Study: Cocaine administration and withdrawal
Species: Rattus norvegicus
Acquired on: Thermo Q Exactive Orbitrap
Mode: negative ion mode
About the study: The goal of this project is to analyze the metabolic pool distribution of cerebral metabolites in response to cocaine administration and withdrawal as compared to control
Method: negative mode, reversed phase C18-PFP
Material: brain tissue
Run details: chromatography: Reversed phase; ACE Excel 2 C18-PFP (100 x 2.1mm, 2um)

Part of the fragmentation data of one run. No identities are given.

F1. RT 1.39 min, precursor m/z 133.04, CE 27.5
strong (>30%): 133.01

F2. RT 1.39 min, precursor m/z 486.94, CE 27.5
strong (>30%): 242.94
weak (<5%): 200.11

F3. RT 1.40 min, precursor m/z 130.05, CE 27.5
strong (>30%): 130.18
weak (<5%): 56.95 58.96 82.11 84.09 86.06 111.04 113.11

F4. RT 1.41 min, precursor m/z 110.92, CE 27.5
strong (>30%): 111.01

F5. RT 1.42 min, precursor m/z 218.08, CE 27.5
strong (>30%): 87.96
medium (5-30%): 146.11

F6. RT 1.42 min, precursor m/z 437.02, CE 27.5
strong (>30%): 218.25

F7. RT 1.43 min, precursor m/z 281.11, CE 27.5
strong (>30%): 96.91
medium (5-30%): 201.11 218.06 237.06
weak (<5%): 149.86 157.04 238.14 255.13 261.96 263.12

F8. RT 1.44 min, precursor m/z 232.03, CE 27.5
strong (>30%): 152.04
medium (5-30%): 153.04
weak (<5%): 79.91 80.95 150.93

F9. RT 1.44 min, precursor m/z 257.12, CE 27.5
strong (>30%): 124.97

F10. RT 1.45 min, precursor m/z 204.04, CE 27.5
strong (>30%): 159.98
medium (5-30%): 160.98

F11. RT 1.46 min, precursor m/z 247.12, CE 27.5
strong (>30%): 117.94 127.91

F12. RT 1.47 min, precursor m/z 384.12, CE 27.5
strong (>30%): 134.93 248.02 254.09
medium (5-30%): 129.04 136.08 176.08 188.05 248.99 255.13 339.13 340.13 366.12
weak (<5%): 256.06 283.04 341.06

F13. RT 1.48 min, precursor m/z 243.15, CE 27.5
strong (>30%): 198.01
medium (5-30%): 180.08 201.11
weak (<5%): 156.13 199.11 200.32 226.05

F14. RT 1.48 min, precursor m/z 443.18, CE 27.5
strong (>30%): 326.05 381.16 399.20 401.19
medium (5-30%): 282.11 327.12 339.17 340.21 355.16 357.25 358.30 382.17 383.12 400.42 402.28 425.12 426.10
weak (<5%): 284.12 314.20 356.20 384.11

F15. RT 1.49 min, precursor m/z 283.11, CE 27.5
strong (>30%): 96.94 203.12
medium (5-30%): 204.18

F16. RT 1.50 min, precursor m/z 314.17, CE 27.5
strong (>30%): 152.07

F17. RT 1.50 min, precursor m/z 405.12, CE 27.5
strong (>30%): 165.13 183.04 195.99 225.00 250.18 306.33 317.88 342.46 360.03 361.02 386.12
medium (5-30%): 144.97 161.08 170.92 179.16 181.00 185.12 216.24 217.12 243.25 256.06 281.33 293.05 345.14 362.11 375.15 386.73 387.39

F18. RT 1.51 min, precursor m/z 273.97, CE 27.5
strong (>30%): 172.92 175.96
medium (5-30%): 171.05 173.99 177.07 192.12 193.95 211.14 256.13
weak (<5%): 93.00 96.85 255.49

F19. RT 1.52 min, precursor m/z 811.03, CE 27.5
strong (>30%): 405.06

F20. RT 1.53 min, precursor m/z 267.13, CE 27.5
strong (>30%): 135.04

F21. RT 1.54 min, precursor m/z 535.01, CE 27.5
strong (>30%): 267.11

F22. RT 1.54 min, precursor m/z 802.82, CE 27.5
strong (>30%): 267.05 535.06

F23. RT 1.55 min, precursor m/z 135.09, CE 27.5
strong (>30%): 134.97
weak (<5%): 90.95 91.95

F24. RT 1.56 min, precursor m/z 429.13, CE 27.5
strong (>30%): 134.92
weak (<5%): 135.97

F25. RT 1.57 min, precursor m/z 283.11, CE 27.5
strong (>30%): 150.90
weak (<5%): 151.92

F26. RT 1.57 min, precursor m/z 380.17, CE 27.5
strong (>30%): 308.13
medium (5-30%): 263.10 309.21 362.16
weak (<5%): 145.99 200.10 290.19 363.25

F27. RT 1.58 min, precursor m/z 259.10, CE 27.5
strong (>30%): 127.87 241.08

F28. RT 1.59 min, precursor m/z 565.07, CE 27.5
strong (>30%): 282.15

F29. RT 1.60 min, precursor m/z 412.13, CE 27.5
strong (>30%): 135.04 283.00
medium (5-30%): 127.97
weak (<5%): 284.07

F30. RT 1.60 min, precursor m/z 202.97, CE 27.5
strong (>30%): 122.93 172.88
medium (5-30%): 96.99 159.99 202.89
weak (<5%): 120.92 174.01

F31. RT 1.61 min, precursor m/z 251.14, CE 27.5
strong (>30%): 134.94
medium (5-30%): 136.04 160.96
weak (<5%): 120.94 206.03 232.94

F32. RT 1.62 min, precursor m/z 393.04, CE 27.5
strong (>30%): 313.03
medium (5-30%): 184.09 264.06 314.15
weak (<5%): 278.11 349.09

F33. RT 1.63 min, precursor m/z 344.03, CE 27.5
strong (>30%): 190.10 300.01
medium (5-30%): 233.82 282.07 302.06 326.09
weak (<5%): 151.03 258.11 285.03

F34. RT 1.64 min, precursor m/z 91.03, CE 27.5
strong (>30%): 90.92
medium (5-30%): 59.12 70.85
weak (<5%): 89.07

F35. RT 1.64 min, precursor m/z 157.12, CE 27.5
strong (>30%): 115.05 157.01

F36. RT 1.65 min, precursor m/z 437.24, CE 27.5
strong (>30%): 419.16
medium (5-30%): 127.94 290.10 308.11 362.11 420.22
weak (<5%): 241.13 257.16 275.23 291.14 309.12 363.18 418.12

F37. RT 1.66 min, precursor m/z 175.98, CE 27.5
strong (>30%): 175.99
medium (5-30%): 148.03
weak (<5%): 132.06 146.99 156.82

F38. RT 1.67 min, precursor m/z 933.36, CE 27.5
strong (>30%): 915.36 916.35
medium (5-30%): 743.35 897.35
weak (<5%): 744.40 761.36 841.19 898.38

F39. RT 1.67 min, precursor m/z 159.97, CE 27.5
strong (>30%): 159.88

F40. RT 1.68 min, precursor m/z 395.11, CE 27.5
strong (>30%): 240.95 315.10
medium (5-30%): 152.92 242.02 274.08
weak (<5%): 122.91 231.96 232.99 316.16

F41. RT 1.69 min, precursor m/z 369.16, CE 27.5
strong (>30%): 199.04 202.06 242.97 261.04 352.08
medium (5-30%): 169.09 181.00 211.16 249.07 271.19 279.08 289.17 296.20 307.01 309.10 351.18
weak (<5%): 158.02 217.17 231.04 241.14 270.43 327.01

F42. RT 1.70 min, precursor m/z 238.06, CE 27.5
strong (>30%): 194.10
weak (<5%): 195.14

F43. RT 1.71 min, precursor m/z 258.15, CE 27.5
strong (>30%): 124.93 196.08 240.10
medium (5-30%): 99.91 123.95 126.13 130.03 138.96 167.06 201.26 214.11 215.23 239.17 241.19
weak (<5%): 178.14 195.08 197.16 200.60 213.10

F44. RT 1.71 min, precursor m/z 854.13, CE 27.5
strong (>30%): 501.22 725.10
medium (5-30%): 272.16 372.05 581.19 836.18
weak (<5%): 254.10 726.12 835.43

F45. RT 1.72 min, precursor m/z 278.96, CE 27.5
strong (>30%): 234.99
medium (5-30%): 236.09
weak (<5%): 233.07

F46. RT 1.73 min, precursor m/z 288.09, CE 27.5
strong (>30%): 207.96
medium (5-30%): 208.97
weak (<5%): 198.98 269.09

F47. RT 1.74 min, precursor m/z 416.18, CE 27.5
strong (>30%): 124.96 229.96
medium (5-30%): 176.06 217.97 290.01 373.08 374.13 398.03 399.13
weak (<5%): 126.04 158.10 223.15 231.09 291.06 372.02 375.20 397.07

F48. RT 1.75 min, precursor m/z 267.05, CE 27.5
strong (>30%): 206.03 249.98
medium (5-30%): 194.07 222.98 250.97
weak (<5%): 207.02 221.94

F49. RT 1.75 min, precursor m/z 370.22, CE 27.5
strong (>30%): 127.92 241.12
medium (5-30%): 242.07
weak (<5%): 325.03 326.18 341.26 352.17

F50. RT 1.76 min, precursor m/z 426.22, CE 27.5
strong (>30%): 135.05 290.10
medium (5-30%): 136.01 157.98 176.04 218.00 230.01 291.07 384.06
weak (<5%): 128.97 165.04 231.12 282.98 347.20 381.26 383.04 385.19

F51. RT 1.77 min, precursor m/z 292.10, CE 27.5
strong (>30%): 202.01 243.95
medium (5-30%): 130.08 161.02 232.06 273.90
weak (<5%): 101.04 172.10 214.04
